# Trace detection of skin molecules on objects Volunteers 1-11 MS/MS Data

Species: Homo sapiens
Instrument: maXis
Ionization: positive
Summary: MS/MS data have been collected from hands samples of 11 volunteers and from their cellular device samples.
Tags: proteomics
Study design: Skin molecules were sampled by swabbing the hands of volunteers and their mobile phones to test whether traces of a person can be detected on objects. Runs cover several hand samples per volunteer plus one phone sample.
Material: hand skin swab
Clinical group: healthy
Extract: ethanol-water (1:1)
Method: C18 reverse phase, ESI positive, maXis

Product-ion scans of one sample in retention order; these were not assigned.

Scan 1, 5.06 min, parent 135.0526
> 33 %: [135.053]
8–33 %: [107.086 108.044 115.999 123.041]

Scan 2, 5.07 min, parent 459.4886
> 33 %: [230.246 231.257]
8–33 %: [126.138 152.075 173.077 189.108 212.234 228.268 230.279 245.067 259.198 269.132 279.237 295.182 310.234 320.191 339.316 347.183 360.154 369.159 379.171 379.207 381.861 385.215 387.173 390.196 403.101 423.279 438.761 439.344 440.212 441.197 441.335 445.674 457.272 459.487]

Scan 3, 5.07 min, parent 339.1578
> 33 %: [305.178 337.200 337.235 339.161]
8–33 %: [107.082 107.872 125.093 139.114 140.040 147.118 150.907 154.105 157.095 160.985 176.081 187.021 211.086 220.877 224.114 228.052 253.149 265.175 267.115 277.194 279.081 283.156 287.217 303.302 307.152 318.123 319.199 319.313 337.111 337.286]
≤ 8 %: [113.884]

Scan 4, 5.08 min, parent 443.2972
> 33 %: [378.163 441.257 443.297]
8–33 %: [84.973 93.064 124.045 173.095 211.213 229.135 236.050 239.162 240.243 257.258 259.172 261.113 263.122 266.991 278.178 293.115 314.025 317.822 329.009 330.223 341.323 359.158 361.155 373.701 382.106 382.141 387.236 395.138 402.203 403.105 424.246 427.066 440.312]

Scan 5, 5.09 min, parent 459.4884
> 33 %: [230.246]
8–33 %: [90.979 95.084 121.101 159.093 166.041 169.182 196.902 203.146 205.155 215.107 231.246 232.249 234.117 241.076 247.148 265.139 299.163 331.123 337.202 340.703 349.236 359.139 364.139 391.148 394.123 413.150 434.302 440.203 443.213 445.284 456.764 457.259 459.489]
≤ 8 %: [301.137 377.154]

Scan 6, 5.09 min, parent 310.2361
> 33 %: [93.876 95.084 98.027 99.043 113.088 121.099 146.099 151.081 163.117 165.127 166.097 171.118 196.088 201.099 232.031 237.106 241.162 251.157 253.140 266.287 269.176 282.163 282.213 284.275 285.117 293.170 293.211 294.277 298.025 299.775 301.220 307.106 307.790 308.114 308.272]
8–33 %: [255.153]

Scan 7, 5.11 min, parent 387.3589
> 33 %: [268.263 387.354]
8–33 %: [132.068 151.040 151.118 156.112 159.081 184.125 191.869 195.106 198.129 206.197 210.246 221.010 226.030 240.083 242.093 252.126 261.068 268.313 269.266 269.722 275.086 307.138 321.139 324.025 325.129 327.122 344.188 369.262 370.226 385.169 385.290]
≤ 8 %: [158.091 297.103 353.146]

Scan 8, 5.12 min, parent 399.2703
> 33 %: [399.266]
8–33 %: [95.883 111.079 123.110 129.054 140.043 184.141 189.045 201.111 202.093 215.014 216.969 219.947 244.893 267.119 287.089 291.222 296.086 307.700 317.181 323.159 330.158 337.246 341.140 351.164 352.223 372.879 373.686 377.086 378.176 379.925 383.202 394.783 397.142 397.182 397.217]

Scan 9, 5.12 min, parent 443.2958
> 33 %: [443.300]
8–33 %: [107.087 139.068 164.012 217.037 234.230 244.280 284.198 307.270 322.052 337.330 344.137 375.172 377.116 405.213 410.656 424.338 441.222]
≤ 8 %: [133.027 147.120 150.112 183.114 223.088 241.138 253.204 257.105 295.210 309.118 358.187 360.162 378.167 419.155 427.252 429.265 441.238 441.275]

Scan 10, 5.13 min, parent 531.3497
> 33 %: [531.350]
8–33 %: [529.337]
≤ 8 %: [117.086 143.107 214.058 225.127 239.159 250.137 263.145 268.130 281.112 290.110 291.167 305.151 319.697 325.139 331.156 337.151 341.195 376.270 377.177 378.182 389.191 399.245 413.146 439.661 453.972 464.713 495.338 502.000 503.776 509.542 528.275 528.389 529.243 529.789]

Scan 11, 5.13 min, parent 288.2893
> 33 %: [288.294]
8–33 %: [88.073 98.094 100.078 104.066 117.114 123.119 134.114 179.073 183.023 183.052 189.048 202.056 213.189 226.248 235.193 241.240 255.055 266.160 268.263 269.270 270.245 270.283 286.273]
≤ 8 %: [171.042 201.048 231.792 244.025 263.732 270.166 273.896]

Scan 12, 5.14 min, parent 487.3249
> 33 %: [487.328]
8–33 %: [113.086 173.135 207.129 213.063 224.200 255.109 260.098 275.168 299.679 305.057 305.165 311.970 315.023 417.174 454.251 458.228 467.229 485.265 485.311]
≤ 8 %: [121.101 249.056 249.147 262.249 293.166 297.123 303.191 367.224 374.340 416.362 419.240 423.212 442.326 443.326 445.217 481.205]

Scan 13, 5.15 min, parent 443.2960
> 33 %: [443.298]
8–33 %: [93.932 95.084 103.042 109.103 115.078 171.102 183.114 213.088 222.117 231.131 238.102 239.984 252.157 265.039 277.224 283.200 310.069 314.177 331.199 338.306 342.232 352.253 371.130 383.144 389.184 402.135 417.239 417.308 425.207 425.314 426.239 428.268 440.212 441.245 441.279]

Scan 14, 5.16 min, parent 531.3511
> 33 %: [531.350]
8–33 %: [167.068 173.119 180.088 205.079 209.074 263.122 267.138 291.154 295.223 295.918 307.082 310.234 314.145 334.665 335.193 339.148 361.174 408.196 418.243 434.302 453.298 456.539 475.285 480.655 501.715 520.015 528.320 529.342]
≤ 8 %: [214.880 279.168 289.138 292.156 296.126 457.687 471.262]

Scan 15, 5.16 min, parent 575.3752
> 33 %: [575.378]
8–33 %: [119.085]
≤ 8 %: [83.048 83.088 147.147 171.110 183.098 197.170 217.145 225.077 227.128 245.138 253.083 262.139 275.128 293.221 307.145 308.121 325.186 335.184 361.178 362.195 366.196 385.258 417.264 428.235 443.226 456.212 519.280 554.296 555.334 556.396 564.239 566.950 572.399 573.229]

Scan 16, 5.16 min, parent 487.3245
> 33 %: [487.328]
8–33 %: [181.072 249.137 260.069 361.185 485.315]
≤ 8 %: [95.043 168.108 169.130 185.130 193.125 194.063 199.023 215.090 221.155 223.195 231.105 239.131 250.099 257.108 274.304 280.132 294.977 300.203 311.145 386.379 390.192 397.181 413.922 417.040 429.854 431.129 448.264 452.244 469.299 485.243]

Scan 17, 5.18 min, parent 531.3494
> 33 %: [531.348]
8–33 %: [165.053 228.239 245.148 250.190 265.068 331.199 345.093 369.037 405.261 440.164 482.703 520.029 529.275]
≤ 8 %: [107.050 125.073 177.053 189.064 193.117 204.080 231.916 255.770 269.007 295.155 323.120 324.125 337.137 382.212 405.152 414.028 423.126 457.960 506.149 512.721 528.248 529.356]

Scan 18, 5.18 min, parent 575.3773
> 33 %: [575.375]
8–33 %: [109.109 141.090 211.135 227.059 227.124 267.161 360.872 368.246 381.193 400.227 403.253 431.740 460.278 498.264 572.348 572.739 573.206]
≤ 8 %: [79.896 215.166 228.124 229.132 233.102 243.125 259.156 334.123 354.253 415.275 419.232 437.188 445.301 497.204 521.240 547.272 551.383 573.333]

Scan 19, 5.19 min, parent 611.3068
> 33 %: [611.301]
8–33 %: [109.061 125.097 161.091 197.071 199.091 211.089 239.107 245.061 246.164 247.164 249.100 269.232 309.170 329.035 337.195 346.139 349.251 352.141 379.216 381.143 383.215 387.224 415.299 423.199 424.193 427.219 438.232 441.202 453.366 484.190 533.802 542.194 609.319 609.357 609.419]

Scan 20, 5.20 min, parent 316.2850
> 33 %: [116.106 316.285]
8–33 %: [241.225 254.249 314.138]
≤ 8 %: [98.097 106.052 117.115 129.093 148.070 150.063 159.048 188.034 189.110 194.027 198.107 205.161 217.195 221.116 223.068 231.060 242.204 245.182 270.065 282.253 292.135 295.196 296.160 297.113 298.279 299.173 299.208 299.263 304.090 307.169 314.353]

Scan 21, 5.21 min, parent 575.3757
> 33 %: [575.379]
8–33 %: [119.083 123.081 151.071 161.091 174.081 177.127 193.133 200.161 217.019 227.143 228.127 239.064 241.122 249.153 256.254 295.254 319.178 339.137 355.204 359.210 363.212 367.201 371.225 381.220 383.254 415.234 416.236 424.235 444.717 478.782 495.396 499.068 539.310 566.254 572.323]

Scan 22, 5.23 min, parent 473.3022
> 33 %: [268.263 335.308 473.299]
8–33 %: [130.078 131.062 135.081 137.135 142.046 165.102 169.086 175.032 204.191 206.014 206.047 206.083 207.043 208.048 211.203 219.172 225.032 233.059 234.154 265.159 269.268 303.181 305.133 313.148 336.312 358.187 371.187 413.235 415.210 435.331 471.271 471.311 471.793]

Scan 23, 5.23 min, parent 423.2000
> 33 %: [423.198]
8–33 %: [195.098 224.990 260.159 262.162 263.154 270.111 306.274 308.226 309.198 310.227 311.194 330.176 352.279 354.129 385.727 405.232 406.234]
≤ 8 %: [117.062 221.025 227.101 254.106 266.082 270.212 295.152 308.300 333.218 335.266 336.271 341.191 359.106 361.102 399.154 401.195 414.234 421.218]

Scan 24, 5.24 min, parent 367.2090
> 33 %: [268.268 365.228 367.209]
8–33 %: [83.048 102.057 111.114 113.073 117.056 125.059 134.066 152.114 163.117 169.086 175.077 177.053 187.152 197.134 214.990 223.867 242.139 255.061 266.280 267.203 281.142 283.967 322.237 332.699 345.928 346.409 350.214 356.149 365.145 365.189 365.302 365.416]
≤ 8 %: [302.181]

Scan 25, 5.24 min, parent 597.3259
> 33 %: [595.346 597.321]
8–33 %: [128.982 129.093 146.073 155.122 163.079 171.102 181.972 184.071 185.133 191.159 228.130 239.147 246.142 260.159 271.181 278.205 303.125 333.124 346.161 353.149 363.229 375.179 386.442 387.228 407.243 426.155 464.122 475.363 513.230 537.263 544.377 551.813 583.317 594.365]

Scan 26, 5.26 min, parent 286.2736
> 33 %: [268.265]
8–33 %: [92.955 95.086 96.083 131.005 135.079 161.129 194.964 197.142 212.968 213.166 224.170 238.250 250.270 253.210 254.141 255.767 263.143 264.123 266.147 269.264 269.297 269.309 270.238 270.269 286.273]
≤ 8 %: [176.954 197.191 198.953 223.215 240.258 251.200 264.159 267.199 272.151 284.195]

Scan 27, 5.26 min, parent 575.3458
> 33 %: [150.810 153.092 166.141 167.091 171.101 189.107 190.118 207.066 215.125 225.193 227.123 245.139 245.173 265.100 268.264 279.105 285.188 335.313 365.131 370.230 387.232 388.237 389.254 397.214 416.212 416.244 429.248 430.299 437.192 505.250 547.295 551.294 557.338 558.345 572.335 573.336]

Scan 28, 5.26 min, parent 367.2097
> 33 %: [268.264]
8–33 %: [128.109 136.126 139.117 143.110 173.111 183.063 209.108 230.138 243.298 255.792 266.173 268.958 306.183 324.186 337.966 339.078 365.226 367.209]
≤ 8 %: [79.055 116.072 153.132 155.112 182.020 199.060 211.103 229.144 248.218 269.085 297.171 299.032 337.202 349.158 352.227 365.133 365.201]

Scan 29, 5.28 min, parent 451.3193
> 33 %: [268.263 451.319]
8–33 %: [269.267]
≤ 8 %: [237.081 278.039 295.114 323.227 404.152 404.748 449.265]

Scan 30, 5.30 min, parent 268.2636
> 33 %: [268.265]
8–33 %: [211.205 236.089]
≤ 8 %: [95.082 104.062 109.101 122.042 128.984 135.077 156.983 170.195 184.239 194.143 219.019 222.124 227.065 228.197 229.060 238.299 245.092 249.141 251.195 251.782 252.868 259.057]
